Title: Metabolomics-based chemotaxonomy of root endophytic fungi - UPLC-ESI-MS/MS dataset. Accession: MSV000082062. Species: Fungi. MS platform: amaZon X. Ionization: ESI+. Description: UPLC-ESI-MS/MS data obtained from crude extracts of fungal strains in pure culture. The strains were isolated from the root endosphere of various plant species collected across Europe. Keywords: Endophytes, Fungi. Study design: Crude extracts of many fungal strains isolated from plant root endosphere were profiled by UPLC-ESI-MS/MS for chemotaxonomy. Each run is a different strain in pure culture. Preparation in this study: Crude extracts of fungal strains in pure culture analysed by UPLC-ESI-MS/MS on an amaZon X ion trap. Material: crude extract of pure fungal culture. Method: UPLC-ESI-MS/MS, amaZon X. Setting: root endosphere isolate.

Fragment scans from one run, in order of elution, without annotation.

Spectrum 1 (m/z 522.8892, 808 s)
{298.2107, 100}
{270.1041, 43}
{299.1979, 12}
{176.9513, 11}
{507.2195, 10}
{379.0218, 9}
{256.9296, 6}
{296.0710, 6}
{271.2088, 6}
{338.8658, 6}
{477.0533, 5}
{490.9278, 5}
{506.6159, 5}
{479.2850, 5}
{475.2408, 5}
{184.9892, 5}
{363.9906, 4}
{165.1156, 4}
{300.1379, 4}
{461.4293, 4}
{194.0534, 4}
{460.2404, 4}

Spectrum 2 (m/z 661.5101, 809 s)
{507.2213, 100}
{659.4404, 51}
{508.1886, 24}
{382.9922, 6}
{509.2383, 6}
{381.0267, 6}
{630.4029, 3}
{642.4017, 3}
{489.0804, 3}
{643.4415, 3}
{644.4951, 2}
{405.0238, 2}
{613.3345, 2}
{645.4387, 2}
{490.1877, 2}
{406.0631, 2}
{551.2214, 2}
{607.3215, 1}
{600.2872, 1}
{292.0844, 1}
{318.0657, 1}
{631.3398, 1}

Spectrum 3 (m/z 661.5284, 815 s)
{659.4691, 100}
{507.1933, 20}
{381.0182, 16}
{551.3128, 11}
{551.1533, 10}
{643.4669, 9}
{390.9749, 9}
{489.2400, 8}
{503.2597, 6}
{607.3794, 6}
{495.1457, 6}
{642.4423, 6}
{508.2607, 5}
{645.4596, 5}
{383.0600, 4}
{451.0148, 4}
{229.9279, 4}
{318.0385, 4}
{475.1382, 4}
{321.1150, 3}
{644.2935, 3}
{381.8451, 3}

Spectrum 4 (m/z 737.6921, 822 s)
{583.3580, 100}
{584.3264, 48}
{456.1602, 10}
{374.8969, 6}
{585.3243, 6}
{638.2761, 5}
{381.1060, 5}
{654.3223, 4}
{514.3032, 4}
{677.4258, 4}
{718.4401, 4}
{236.0532, 4}
{673.5050, 3}
{536.4174, 3}
{558.4016, 3}
{457.1408, 3}
{621.4615, 3}
{474.1939, 3}
{440.0704, 2}
{655.2475, 2}
{314.8450, 2}
{656.0856, 2}

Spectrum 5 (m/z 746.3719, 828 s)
{378.0129, 100}
{619.3072, 84}
{379.0434, 25}
{620.3457, 23}
{505.1540, 23}
{591.3273, 17}
{246.0750, 13}
{744.4476, 12}
{743.4898, 9}
{264.0369, 7}
{489.1848, 7}
{396.0599, 7}
{592.2892, 6}
{506.1081, 5}
{380.0285, 5}
{727.4578, 5}
{573.3505, 4}
{664.2822, 4}
{689.4319, 3}
{463.1232, 3}
{699.3465, 3}
{621.4033, 3}

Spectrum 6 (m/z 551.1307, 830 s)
{298.2005, 100}
{299.2543, 25}
{296.2849, 11}
{276.1896, 7}
{338.9925, 7}
{376.7414, 6}
{465.0740, 6}
{283.2724, 5}
{531.2786, 5}
{535.3068, 5}
{256.8654, 4}
{534.4896, 4}
{212.8656, 4}
{254.0665, 4}
{438.2092, 4}
{273.0150, 3}
{358.2822, 3}
{284.9329, 3}
{439.2717, 3}
{194.8652, 3}
{188.9593, 3}
{311.0508, 2}

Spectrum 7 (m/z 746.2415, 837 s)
{591.3328, 100}
{592.3353, 64}
{743.4757, 56}
{664.3579, 46}
{489.1971, 40}
{619.3725, 39}
{378.0301, 34}
{744.4081, 32}
{665.3202, 28}
{727.3702, 26}
{662.3671, 25}
{463.1951, 22}
{573.3888, 20}
{603.4296, 19}
{490.2314, 14}
{574.3224, 13}
{729.3461, 12}
{675.3558, 12}
{620.1207, 11}
{728.5130, 11}
{547.1254, 10}
{614.3349, 10}

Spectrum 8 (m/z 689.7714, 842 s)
{643.1592, 100}
{644.3489, 71}
{643.3651, 59}
{625.2330, 56}
{407.1908, 55}
{629.3687, 49}
{642.6834, 49}
{607.3498, 47}
{550.3922, 47}
{574.5222, 43}
{671.2927, 43}
{571.2919, 41}
{434.0961, 40}
{673.4329, 37}
{342.9279, 37}
{672.3782, 37}
{643.9297, 36}
{363.9281, 35}
{591.3032, 34}
{314.1779, 34}
{545.2847, 32}
{549.3923, 32}

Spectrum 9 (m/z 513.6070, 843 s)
{409.1508, 100}
{316.1783, 74}
{326.9595, 70}
{498.3340, 63}
{495.2629, 60}
{511.3341, 42}
{216.8964, 40}
{479.9910, 32}
{402.8372, 32}
{283.0222, 26}
{496.1141, 15}
{429.0518, 13}
{477.3027, 11}
{270.0834, 10}
{478.1690, 5}
{228.8750, 2}

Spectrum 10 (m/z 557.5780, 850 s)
{371.0323, 100}
{372.0497, 98}
{540.3743, 74}
{485.2095, 59}
{539.5636, 41}
{475.2094, 37}
{511.2268, 33}
{312.0581, 33}
{298.2406, 30}
{278.0528, 30}
{315.9592, 29}
{540.4747, 27}
{475.9598, 27}
{295.1775, 27}
{520.1620, 26}
{435.1158, 25}
{427.0530, 24}
{540.1128, 23}
{539.3953, 22}
{200.9609, 20}
{483.0843, 19}
{321.0826, 19}

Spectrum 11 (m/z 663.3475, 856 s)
{509.2333, 100}
{661.5459, 60}
{607.3285, 45}
{380.9959, 36}
{510.2085, 28}
{489.2307, 16}
{552.1996, 16}
{603.2877, 16}
{405.0492, 15}
{481.0833, 15}
{511.2705, 14}
{491.2386, 14}
{283.0109, 13}
{551.1438, 11}
{496.1154, 11}
{382.0259, 9}
{382.9619, 9}
{608.2811, 9}
{523.1181, 8}
{647.1478, 8}
{467.2094, 8}
{494.9262, 7}

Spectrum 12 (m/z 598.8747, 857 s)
{518.1942, 100}
{582.3580, 95}
{579.2898, 77}
{517.2353, 77}
{371.0379, 72}
{554.3706, 68}
{539.1473, 66}
{597.2483, 60}
{553.3669, 53}
{286.9282, 49}
{208.9280, 47}
{469.2094, 47}
{343.1157, 43}
{414.9595, 40}
{519.2418, 40}
{330.3031, 36}
{176.9592, 35}
{520.0387, 34}
{265.2093, 34}
{435.1780, 34}
{500.2094, 32}
{342.1204, 31}

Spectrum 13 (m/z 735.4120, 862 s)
{653.2979, 100}
{501.2179, 69}
{519.2061, 52}
{654.2635, 35}
{385.1314, 27}
{502.2223, 24}
{520.2377, 18}
{655.3320, 8}
{386.1181, 7}
{652.6318, 6}
{503.2361, 6}
{533.2019, 5}
{517.3586, 4}
{521.1854, 4}
{518.2797, 4}
{733.6113, 3}
{635.3478, 3}
{731.5545, 3}
{729.3400, 2}
{367.1607, 2}
{518.5853, 2}
{516.1693, 2}

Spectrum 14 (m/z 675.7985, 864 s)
{388.9618, 100}
{541.2020, 92}
{418.9736, 69}
{444.2136, 24}
{673.4600, 23}
{657.2991, 22}
{389.9255, 18}
{420.0172, 18}
{658.2462, 15}
{640.3959, 15}
{542.2568, 14}
{645.4156, 13}
{284.9561, 12}
{658.5109, 10}
{617.4272, 10}
{655.5573, 9}
{545.4252, 8}
{555.3998, 8}
{328.9541, 6}
{591.2316, 6}
{641.3753, 6}
{543.1713, 6}

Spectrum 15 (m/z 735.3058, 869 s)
{654.3545, 100}
{653.2369, 99}
{733.5317, 97}
{501.2031, 66}
{520.2256, 50}
{502.2667, 49}
{655.2490, 44}
{519.3087, 34}
{731.4764, 32}
{503.1158, 27}
{653.4388, 25}
{715.4422, 23}
{517.2550, 22}
{518.9305, 17}
{385.1654, 17}
{359.0399, 13}
{732.5718, 13}
{518.1719, 11}
{652.6553, 11}
{665.5281, 10}
{534.0576, 10}
{689.3466, 10}

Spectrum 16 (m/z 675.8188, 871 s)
{301.9916, 100}
{523.2611, 97}
{639.4908, 86}
{350.1023, 82}
{541.1372, 74}
{595.1814, 73}
{443.8973, 71}
{583.2404, 68}
{283.0735, 65}
{564.1362, 65}
{418.9129, 63}
{472.2448, 63}
{445.0844, 59}
{251.1780, 58}
{493.0533, 57}
{333.3969, 56}
{644.4523, 54}
{629.4906, 54}
{556.3655, 53}
{542.1781, 53}
{595.6294, 51}
{543.2095, 51}

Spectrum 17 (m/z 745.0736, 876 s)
{663.4082, 100}
{664.3851, 40}
{607.2612, 13}
{665.3813, 7}
{608.3039, 5}
{609.3256, 3}
{666.4063, 2}
{608.6119, 2}
{607.7545, 1}
{552.2047, 1}

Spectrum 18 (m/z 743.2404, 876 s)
{663.3781, 100}
{664.3046, 31}
{607.3012, 11}
{665.4449, 8}
{608.3438, 8}
{609.2866, 2}
{664.7408, 1}

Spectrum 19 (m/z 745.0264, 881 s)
{663.3781, 100}
{664.3447, 36}
{607.2180, 11}
{665.3091, 8}
{608.3563, 6}
{609.3254, 3}
{736.3873, 2}
{607.3926, 2}
{663.9471, 2}
{735.2916, 2}
{551.2129, 1}
{741.6960, 1}

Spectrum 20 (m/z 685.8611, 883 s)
{683.4009, 100}
{666.6681, 53}
{668.5094, 23}
{667.4147, 23}
{414.9282, 21}
{641.2920, 17}
{428.1780, 17}
{626.2405, 15}
{469.2107, 15}
{513.3260, 14}
{520.7092, 14}
{681.5464, 14}
{664.0538, 14}
{629.3857, 13}
{684.2556, 13}
{653.4290, 12}
{294.1780, 11}
{395.9591, 11}
{667.5953, 10}
{603.2729, 10}
{439.1156, 10}
{599.2109, 9}

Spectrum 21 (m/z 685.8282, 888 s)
{683.4160, 100}
{667.5703, 35}
{515.1648, 31}
{515.4335, 31}
{666.5729, 29}
{402.9736, 28}
{531.3923, 28}
{667.3224, 26}
{640.2787, 24}
{601.2098, 24}
{653.5220, 23}
{421.0692, 22}
{665.5078, 22}
{359.1070, 21}
{640.8402, 20}
{617.4592, 20}
{668.1803, 19}
{406.8655, 19}
{585.3344, 19}
{295.0534, 18}
{450.1152, 18}
{661.8658, 18}

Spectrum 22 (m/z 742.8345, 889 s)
{663.3655, 100}
{664.3289, 19}
{607.3059, 14}
{608.2884, 5}
{580.2277, 1}

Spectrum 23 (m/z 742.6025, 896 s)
{663.3622, 100}
{664.3509, 31}
{607.3300, 19}
{608.3646, 9}
{737.5499, 2}
{738.4460, 2}
{737.3421, 2}
{551.2299, 1}

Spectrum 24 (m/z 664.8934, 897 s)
{607.3148, 100}
{511.2822, 82}
{551.2249, 49}
{608.2658, 33}
{512.2578, 26}
{552.1902, 16}
{495.1582, 10}
{662.4370, 6}
{553.1793, 6}
{609.2951, 5}
{496.1241, 4}
{411.1314, 3}
{617.3320, 2}
{647.3012, 2}
{383.0381, 2}
{497.1716, 2}
{645.3961, 1}
{554.2888, 1}
{543.1729, 1}
{661.5458, 1}
{229.0014, 1}
{606.4797, 1}

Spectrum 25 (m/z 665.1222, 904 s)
{607.3074, 100}
{551.2000, 60}
{608.2695, 47}
{511.3267, 31}
{552.1798, 28}
{495.1182, 26}
{663.4156, 22}
{380.9953, 21}
{512.3209, 14}
{553.1974, 12}
{647.3334, 10}
{383.0025, 8}
{609.3401, 7}
{607.8259, 7}
{381.9916, 6}
{495.9636, 5}
{509.2529, 4}
{411.2404, 4}
{609.6855, 4}
{649.1526, 4}
{496.1767, 4}
{584.2583, 3}

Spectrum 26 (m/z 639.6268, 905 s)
{485.2233, 100}
{383.0560, 49}
{622.6194, 31}
{359.0753, 22}
{486.1913, 22}
{553.2166, 19}
{382.0723, 16}
{623.2455, 14}
{374.9633, 14}
{623.4263, 13}
{376.0531, 13}
{399.3031, 11}
{283.1466, 10}
{554.2343, 9}
{499.3287, 9}
{484.2061, 8}
{595.3831, 8}
{607.3032, 8}
{383.9911, 7}
{263.0840, 6}
{604.4270, 6}
{604.6489, 6}

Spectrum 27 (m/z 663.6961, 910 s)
{607.3063, 100}
{551.1697, 86}
{552.1978, 46}
{608.2620, 33}
{495.1325, 17}
{511.2789, 11}
{381.0056, 11}
{496.1002, 9}
{383.0255, 6}
{549.2865, 6}
{581.1168, 5}
{509.2127, 5}
{365.0673, 4}
{497.0289, 4}
{449.0281, 4}
{510.2799, 4}
{646.3067, 3}
{406.0758, 3}
{580.3348, 3}
{491.0417, 3}
{603.4737, 3}
{605.3048, 3}

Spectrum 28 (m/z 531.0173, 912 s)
{529.2175, 100}
{448.8972, 75}
{273.0122, 64}
{485.2056, 49}
{446.8173, 44}
{529.3870, 42}
{344.9214, 41}
{369.0931, 36}
{487.2551, 31}
{515.1668, 28}
{450.0060, 26}
{513.1470, 26}
{357.2406, 25}
{332.2434, 24}
{297.0499, 23}
{494.3974, 20}
{418.3692, 20}
{348.8344, 19}
{343.9847, 18}
{235.0490, 18}
{455.5530, 17}
{347.1158, 17}

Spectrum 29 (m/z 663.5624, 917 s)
{607.2778, 100}
{551.1771, 73}
{608.4098, 38}
{383.0182, 30}
{581.3960, 26}
{495.0523, 25}
{496.0029, 21}
{661.3864, 19}
{552.2628, 16}
{381.0142, 16}
{647.3530, 14}
{523.3274, 14}
{511.4908, 11}
{549.2007, 10}
{497.1898, 9}
{646.2692, 9}
{509.2539, 9}
{648.3033, 9}
{432.8998, 9}
{254.1783, 9}
{550.1167, 8}
{199.0221, 8}

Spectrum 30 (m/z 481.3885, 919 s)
{465.1020, 100}
{354.9817, 64}
{464.0675, 45}
{226.9276, 37}
{227.9281, 22}
{350.1873, 21}
{464.3758, 20}
{210.1156, 18}
{282.8888, 17}
{295.0238, 16}
{435.0891, 16}
{431.7090, 15}
{270.8199, 15}
{434.7724, 15}
{172.1469, 14}
{296.0534, 13}
{408.9593, 13}
{406.9280, 12}
{434.1791, 12}
{331.0551, 10}
{296.2786, 10}
{462.8974, 9}

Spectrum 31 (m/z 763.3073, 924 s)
{681.3777, 100}
{529.2638, 95}
{547.2688, 69}
{682.3397, 48}
{413.1733, 33}
{530.2494, 32}
{548.2441, 22}
{531.2932, 8}
{545.2328, 7}
{414.1189, 7}
{561.2258, 7}
{663.2620, 6}
{543.3436, 5}
{546.3577, 5}
{683.3057, 5}
{546.8439, 4}
{396.9839, 3}
{549.2707, 3}
{680.4092, 3}
{757.3947, 3}
{682.9825, 2}
{759.3610, 2}

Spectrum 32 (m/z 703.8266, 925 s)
{569.2397, 100}
{388.9552, 54}
{685.2309, 32}
{418.8727, 31}
{570.3243, 24}
{674.4371, 18}
{284.9148, 13}
{577.2283, 13}
{671.4608, 12}
{436.9605, 11}
{571.2543, 11}
{389.8638, 10}
{687.3481, 10}
{419.9983, 9}
{685.5114, 9}
{563.2676, 9}
{342.9764, 9}
{463.0852, 9}
{583.3975, 8}
{607.4280, 8}
{671.1780, 8}
{390.0795, 7}

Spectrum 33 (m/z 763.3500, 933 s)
{548.3161, 100}
{745.4201, 86}
{530.2866, 77}
{682.4019, 61}
{482.1228, 58}
{761.5472, 49}
{744.5650, 46}
{600.4540, 36}
{682.1863, 35}
{372.9592, 30}
{533.1589, 30}
{743.4282, 29}
{694.7720, 26}
{369.0858, 23}
{706.3965, 23}
{507.1857, 21}
{549.2556, 21}
{683.4888, 21}
{740.9638, 20}
{642.4290, 20}
{744.3054, 19}
{643.5917, 19}

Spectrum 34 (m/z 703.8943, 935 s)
{623.2711, 100}
{503.1351, 94}
{602.8977, 66}
{419.0183, 66}
{622.3194, 66}
{702.3225, 64}
{563.4057, 50}
{643.2428, 50}
{684.4016, 46}
{657.2308, 45}
{461.9904, 41}
{447.1708, 36}
{620.0220, 35}
{573.5283, 34}
{504.0249, 34}
{343.0500, 33}
{626.2404, 32}
{621.2807, 32}
{389.0677, 30}
{477.1373, 28}
{438.1469, 27}
{407.2406, 27}

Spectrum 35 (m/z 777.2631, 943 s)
{696.2848, 100}
{476.0220, 91}
{698.4600, 78}
{659.4282, 67}
{420.8968, 66}
{750.4906, 65}
{757.4640, 57}
{759.5742, 56}
{684.4280, 52}
{418.9285, 38}
{719.2403, 36}
{694.1695, 34}
{695.0645, 33}
{372.8651, 31}
{717.3965, 31}
{695.4346, 29}
{383.1781, 28}
{362.9592, 27}
{618.3047, 26}
{551.1200, 23}
{411.7864, 23}
{392.9903, 23}

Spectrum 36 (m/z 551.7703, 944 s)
{298.3221, 100}
{338.9489, 87}
{465.0865, 68}
{299.2408, 61}
{260.9279, 41}
{312.9138, 38}
{474.2447, 38}
{469.3359, 31}
{182.9793, 29}
{519.2721, 25}
{468.2093, 24}
{348.0531, 23}
{396.9907, 20}
{534.3246, 19}
{418.9905, 18}
{470.9808, 18}
{294.0629, 17}
{221.0532, 16}
{328.7428, 15}
{354.1564, 15}
{425.0842, 14}
{270.8974, 14}

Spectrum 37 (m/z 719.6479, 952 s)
{674.2341, 100}
{577.4354, 98}
{534.8141, 73}
{619.0843, 72}
{673.4366, 70}
{619.2748, 65}
{677.4909, 49}
{456.3028, 45}
{663.2410, 45}
{701.3032, 43}
{281.1812, 43}
{605.4592, 40}
{638.1390, 40}
{565.3866, 37}
{673.2099, 35}
{463.1151, 35}
{493.9908, 34}
{305.1782, 30}
{465.0540, 29}
{441.0526, 29}
{397.1780, 28}
{432.0844, 27}

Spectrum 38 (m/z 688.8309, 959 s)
{608.1952, 100}
{503.1877, 91}
{221.9280, 77}
{671.2757, 74}
{389.0536, 65}
{256.9501, 65}
{409.1340, 58}
{609.2156, 56}
{669.3329, 55}
{578.2751, 51}
{199.0218, 48}
{350.1154, 46}
{607.0281, 46}
{670.4538, 45}
{405.1169, 44}
{490.1155, 43}
{255.1159, 42}
{336.0183, 40}
{607.3159, 39}
{479.2092, 35}
{487.2405, 35}
{353.0220, 34}

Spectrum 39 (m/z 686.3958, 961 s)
{684.2899, 100}
{607.2975, 55}
{639.2750, 38}
{608.3441, 33}
{667.3619, 33}
{298.8657, 29}
{503.1404, 28}
{556.7721, 27}
{641.2784, 21}
{543.1865, 21}
{358.9279, 21}
{650.0850, 20}
{631.4596, 20}
{669.3393, 19}
{604.2717, 18}
{361.0029, 18}
{640.7767, 18}
{472.2096, 17}
{552.2378, 17}
{606.6119, 17}
{608.9136, 16}
{670.3964, 16}

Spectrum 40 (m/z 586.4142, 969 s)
{530.2336, 100}
{474.1739, 79}
{475.1617, 32}
{531.1955, 31}
{476.2379, 2}
{532.0583, 2}

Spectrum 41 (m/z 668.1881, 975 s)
{586.3545, 100}
{587.3212, 67}
{588.3749, 17}
{513.3042, 10}
{514.2729, 5}
{665.5366, 2}
{589.2920, 2}
{557.1780, 1}
{382.8987, 1}
{663.3523, 1}

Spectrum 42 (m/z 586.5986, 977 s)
{530.2749, 100}
{474.1610, 70}
{531.2332, 25}
{475.1956, 19}
{532.1987, 8}
{476.1747, 4}
{568.2961, 3}
{503.2779, 2}
{330.1376, 2}
{329.0261, 2}
{371.0244, 2}
{428.1044, 1}
{446.1467, 1}
{413.2095, 1}
{243.0658, 1}
{476.4738, 1}

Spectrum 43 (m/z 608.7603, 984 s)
{539.0551, 100}
{281.9412, 96}
{382.9594, 93}
{467.9592, 70}
{548.1792, 66}
{413.9593, 61}
{576.3655, 58}
{375.0523, 54}
{592.4325, 54}
{373.0266, 50}
{551.0860, 50}
{589.3971, 48}
{590.5454, 48}
{495.1862, 48}
{483.0218, 47}
{563.0846, 47}
{527.2459, 45}
{574.3965, 44}
{341.1319, 43}
{284.9588, 42}
{328.0216, 37}
{254.1153, 35}

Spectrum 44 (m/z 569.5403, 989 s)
{551.3637, 100}
{311.1588, 94}
{553.2604, 93}
{371.0240, 87}
{551.1651, 57}
{220.8344, 54}
{313.9657, 48}
{283.1679, 45}
{328.8345, 42}
{552.2559, 39}
{479.2258, 35}
{535.6156, 32}
{326.9336, 28}
{503.0215, 26}
{423.1154, 22}
{487.0553, 19}
{523.3342, 18}
{354.2409, 18}
{411.1782, 17}
{382.7714, 17}
{525.1780, 16}
{384.0842, 15}

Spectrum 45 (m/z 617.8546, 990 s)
{598.4025, 100}
{457.2845, 94}
{536.9818, 62}
{336.7735, 56}
{535.2443, 53}
{534.9336, 46}
{591.3969, 45}
{600.4292, 42}
{332.1156, 39}
{362.0847, 33}
{573.3651, 31}
{360.9307, 30}
{533.4631, 30}
{453.1464, 30}
{573.0842, 29}
{478.4316, 27}
{515.4001, 27}
{590.4111, 27}
{383.0418, 26}
{437.1797, 26}
{535.8342, 23}
{549.3837, 23}

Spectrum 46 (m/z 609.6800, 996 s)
{311.0555, 100}
{525.3984, 56}
{543.3967, 50}
{381.0649, 49}
{507.1260, 48}
{552.0859, 48}
{551.1782, 45}
{591.2100, 44}
{242.9908, 40}
{268.7718, 37}
{527.2721, 33}
{456.9904, 32}
{233.9284, 30}
{522.9913, 29}
{557.6466, 27}
{298.1790, 26}
{349.0862, 26}
{508.2724, 25}
{344.2717, 25}
{564.2096, 22}
{175.0840, 22}
{592.7723, 21}

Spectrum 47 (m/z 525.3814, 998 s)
{326.9379, 100}
{509.1733, 86}
{508.5784, 82}
{445.0192, 75}
{283.1349, 73}
{310.1780, 61}
{451.0846, 51}
{271.2974, 51}
{270.2476, 47}
{269.1154, 45}
{299.2719, 40}
{385.1479, 40}
{508.0845, 35}
{240.9279, 35}
{258.0533, 34}
{370.2093, 33}
{256.8119, 28}
{505.0526, 27}
{295.1469, 26}
{464.3026, 25}
{200.0533, 24}
{326.0527, 23}

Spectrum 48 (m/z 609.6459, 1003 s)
{368.1156, 100}
{592.3922, 100}
{301.0844, 88}
{527.1041, 82}
{336.1468, 81}
{526.3051, 68}
{313.1780, 63}
{326.1470, 63}
{529.3683, 50}
{401.1158, 49}
{410.8969, 48}
{469.9909, 47}
{590.4905, 45}
{198.9904, 44}
{552.2715, 37}
{567.2756, 37}
{338.9905, 36}
{456.0217, 32}
{356.0215, 30}
{529.0218, 29}
{525.2361, 28}
{250.9588, 27}

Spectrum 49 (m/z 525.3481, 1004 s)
{508.9569, 100}
{339.0287, 97}
{506.8979, 91}
{326.2405, 60}
{282.9539, 59}
{507.2322, 50}
{366.9080, 43}
{443.0242, 41}
{283.1706, 40}
{176.8340, 39}
{508.2109, 39}
{255.1158, 33}
{505.1154, 32}
{479.1770, 32}
{297.1007, 29}
{282.0224, 28}
{442.8341, 25}
{238.9908, 24}
{315.1152, 22}
{395.9905, 21}
{257.0858, 21}
{523.6776, 19}

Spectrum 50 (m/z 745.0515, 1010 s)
{664.3597, 100}
{663.3151, 38}
{727.5466, 26}
{664.0222, 23}
{463.0992, 22}
{723.3661, 22}
{551.2484, 22}
{572.2970, 21}
{665.2031, 17}
{743.1476, 17}
{608.3649, 17}
{461.2458, 16}
{629.4597, 15}
{549.5276, 15}
{660.9426, 15}
{661.5256, 15}
{731.2099, 14}
{544.2269, 13}
{309.1119, 13}
{743.5283, 12}
{609.2625, 12}
{603.4567, 11}

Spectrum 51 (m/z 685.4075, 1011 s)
{666.6366, 100}
{667.6210, 46}
{668.6083, 10}
{683.3181, 5}
{648.6109, 4}
{649.6191, 4}
{683.5125, 3}
{282.1068, 3}
{597.1093, 2}
{631.6224, 2}
{638.2501, 2}
{648.8867, 2}
{650.4109, 2}
{642.4085, 2}
{481.2415, 2}
{639.9082, 2}
{421.1156, 1}
{630.4625, 1}
{638.4254, 1}
{502.1967, 1}
{523.2762, 1}
{395.1687, 1}

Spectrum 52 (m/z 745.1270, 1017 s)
{489.1605, 100}
{664.4400, 77}
{487.1014, 36}
{663.1964, 32}
{743.3147, 29}
{552.2875, 24}
{605.4516, 23}
{692.9917, 23}
{579.3969, 21}
{725.4954, 21}
{571.2560, 18}
{663.5107, 18}
{627.5218, 18}
{604.4788, 18}
{727.5733, 18}
{436.1437, 17}
{530.3967, 17}
{381.0844, 16}
{582.0532, 16}
{662.3065, 15}
{664.2349, 15}
{511.4280, 15}

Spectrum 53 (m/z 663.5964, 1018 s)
{551.1711, 100}
{607.3186, 87}
{552.1823, 54}
{523.3871, 50}
{645.3157, 38}
{495.1173, 27}
{496.1043, 25}
{646.2865, 22}
{538.1168, 20}
{608.1823, 13}
{606.8914, 12}
{580.3352, 11}
{647.2523, 11}
{481.0378, 11}
{519.9320, 10}
{227.0545, 10}
{469.1167, 9}
{538.9832, 8}
{380.9923, 7}
{217.0218, 7}
{619.3992, 7}
{623.2405, 7}

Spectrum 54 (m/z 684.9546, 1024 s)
{666.6403, 100}
{667.5841, 38}
{668.6395, 13}
{648.5820, 8}
{649.5273, 4}
{282.1348, 3}
{630.5493, 2}
{631.7853, 2}
{427.1622, 1}
{384.2668, 1}
{614.5066, 1}

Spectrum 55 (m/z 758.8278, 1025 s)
{370.1267, 100}
{740.5984, 39}
{352.0980, 27}
{328.1580, 25}
{741.5714, 20}
{739.5930, 18}
{722.5339, 17}
{501.0928, 13}
{371.0604, 12}
{369.8361, 10}
{353.1985, 9}
{318.1476, 8}
{723.4867, 8}
{502.1336, 8}
{503.2091, 8}
{329.1082, 8}
{279.0807, 8}
{713.5465, 7}
{422.1779, 7}
{675.3333, 7}
{300.2324, 7}
{310.1302, 7}

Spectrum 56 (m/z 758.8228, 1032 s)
{370.1361, 100}
{740.5399, 35}
{352.1441, 31}
{741.5331, 21}
{503.2211, 17}
{371.1102, 15}
{722.4473, 15}
{524.3990, 12}
{328.2778, 12}
{265.1342, 11}
{502.1998, 10}
{290.0771, 9}
{619.4027, 8}
{677.5262, 8}
{577.4598, 8}
{353.0899, 7}
{673.4596, 6}
{633.2413, 6}
{714.3660, 6}
{665.5531, 6}
{477.2095, 5}
{739.3871, 5}

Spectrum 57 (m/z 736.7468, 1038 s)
{480.1068, 100}
{718.5140, 47}
{394.1067, 31}
{671.6068, 31}
{254.0842, 27}
{558.4002, 27}
{392.9614, 26}
{481.1088, 24}
{636.6472, 24}
{351.0052, 23}
{355.9317, 23}
{719.7692, 21}
{435.2411, 20}
{701.3845, 20}
{478.9925, 20}
{702.2044, 19}
{590.2407, 18}
{277.1467, 18}
{284.0849, 18}
{435.9937, 18}
{482.1437, 18}
{464.2093, 17}

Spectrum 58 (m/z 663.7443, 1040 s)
{607.2260, 100}
{551.1805, 92}
{523.3904, 57}
{552.2278, 47}
{495.1823, 37}
{524.3351, 19}
{608.2268, 16}
{523.0546, 13}
{337.1467, 12}
{645.1783, 11}
{647.5545, 9}
{646.1957, 9}
{627.1780, 8}
{333.8348, 8}
{495.9819, 8}
{581.0535, 7}
{609.4204, 6}
{553.2448, 6}
{645.3717, 6}
{616.1154, 6}
{438.9594, 5}
{549.1465, 5}

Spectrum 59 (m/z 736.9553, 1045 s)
{480.1337, 100}
{573.5219, 30}
{440.8667, 19}
{718.7103, 18}
{481.1543, 18}
{654.1188, 17}
{479.1859, 17}
{529.1057, 16}
{269.8663, 13}
{701.4099, 13}
{615.4081, 13}
{623.3664, 13}
{538.3555, 13}
{558.4599, 13}
{365.0528, 13}
{560.0231, 12}
{460.1466, 12}
{310.3029, 11}
{718.2092, 11}
{708.1472, 10}
{268.9904, 10}
{294.9593, 10}

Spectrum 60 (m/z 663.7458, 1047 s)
{607.2976, 100}
{551.1597, 53}
{495.1259, 41}
{552.1215, 40}
{645.3258, 28}
{553.2977, 21}
{608.2863, 20}
{496.1527, 19}
{422.9283, 18}
{552.8031, 16}
{335.9280, 15}
{646.3177, 13}
{523.1846, 13}
{609.2094, 12}
{549.1781, 11}
{218.0531, 9}
{551.5652, 9}
{333.0530, 8}
{412.7189, 8}
{369.1781, 7}
{647.4276, 6}
{524.3970, 6}

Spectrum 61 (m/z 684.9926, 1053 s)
{666.6061, 100}
{667.5674, 49}
{668.6709, 12}
{282.1204, 9}
{649.5038, 6}
{630.4554, 4}
{648.4071, 4}
{669.4911, 3}
{631.6000, 3}
{296.0530, 3}
{665.9909, 2}
{413.1267, 2}
{332.1155, 2}
{282.2802, 2}
{630.0854, 1}
{619.5858, 1}
{683.2750, 1}
{367.2403, 1}
{623.1465, 1}
{603.8966, 1}
{553.9586, 1}

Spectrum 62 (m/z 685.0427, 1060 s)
{666.6044, 100}
{667.5393, 48}
{667.7405, 22}
{648.5273, 21}
{666.0853, 13}
{668.6362, 13}
{282.1321, 7}
{195.9281, 7}
{501.0218, 6}
{669.5562, 5}
{474.1159, 5}
{427.1822, 4}
{587.0845, 4}
{454.1924, 4}
{640.1262, 4}
{627.8964, 3}
{428.9904, 3}
{574.1448, 2}
{647.3690, 2}
{201.8957, 2}
{667.1682, 2}
